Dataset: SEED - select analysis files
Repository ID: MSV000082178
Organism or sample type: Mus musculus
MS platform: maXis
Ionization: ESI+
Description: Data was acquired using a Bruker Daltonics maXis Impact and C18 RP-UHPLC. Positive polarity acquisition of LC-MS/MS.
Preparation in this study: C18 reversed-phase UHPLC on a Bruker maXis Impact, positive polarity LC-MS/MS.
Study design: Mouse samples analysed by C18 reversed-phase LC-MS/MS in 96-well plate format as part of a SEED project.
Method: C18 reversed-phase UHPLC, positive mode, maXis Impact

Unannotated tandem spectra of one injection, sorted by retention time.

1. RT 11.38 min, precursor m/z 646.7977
S over 50%:
447.298 226.955 158.966 90.978
M 10 to 50%:
563.378 438.798 409.273 389.252 308.907 175.135

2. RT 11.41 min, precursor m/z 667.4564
S over 50%:
667.457
M 10 to 50%:
226.956 158.965 87.044
W up to 10%:
647.445 438.301 409.280 400.273 380.247 227.959 216.928 157.125 117.092 90.978

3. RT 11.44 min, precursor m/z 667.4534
S over 50%:
667.452
M 10 to 50%:
226.954 87.044
W up to 10%:
652.101 651.443 649.423 648.115 646.932 533.329 496.341 447.289 438.298 417.248 409.269 351.228 341.197 261.177 233.178 227.958 203.130 158.965 145.088 117.092 90.978

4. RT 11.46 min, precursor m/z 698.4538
S over 50%:
698.458 226.954
M 10 to 50%:
158.966 90.978
W up to 10%:
696.811 362.933 298.977 294.942 218.923 87.044

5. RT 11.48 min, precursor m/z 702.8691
S over 50%:
226.954
M 10 to 50%:
699.462 362.933 158.966
W up to 10%:
701.142 699.971 430.919 298.979 294.942 226.917 90.978

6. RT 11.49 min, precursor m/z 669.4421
S over 50%:
667.794 667.456 667.112 666.780
M 10 to 50%:
669.437 226.954 158.966
W up to 10%:
667.362 667.326 667.259 652.116 651.779 651.437 563.378 505.343 447.293 389.259 90.978 87.044

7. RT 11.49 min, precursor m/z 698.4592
S over 50%:
698.459 226.954
M 10 to 50%:
158.966
W up to 10%:
696.471 675.459 362.928 117.091 90.979

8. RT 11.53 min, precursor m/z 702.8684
S over 50%:
226.955
M 10 to 50%:
362.930 158.966
W up to 10%:
700.802 699.967 699.464 698.961 669.440 430.920 298.975 294.944 228.959 227.955 90.975

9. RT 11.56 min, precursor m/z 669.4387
S over 50%:
667.795 667.458 667.112
M 10 to 50%:
669.435 666.779 226.955
W up to 10%:
667.267 651.783 563.374 505.341 467.816 447.301 380.254 158.966 117.094 90.978 87.045

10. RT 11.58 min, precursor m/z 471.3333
S over 50%:
471.335
W up to 10%:
200.955 135.007 90.978

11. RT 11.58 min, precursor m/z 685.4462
S over 50%:
685.442
M 10 to 50%:
226.953
W up to 10%:
683.441 668.128 667.790 667.453 667.103 243.944 216.925 158.967

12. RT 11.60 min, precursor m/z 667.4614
S over 50%:
667.459
M 10 to 50%:
226.954
W up to 10%:
661.460 652.111 641.446 621.424 563.378 505.341 496.843 496.329 467.826 467.317 448.300 447.299 438.289 409.770 409.267 389.255 380.248 351.228 233.181 203.127 175.134 158.964 117.092 90.978 87.045
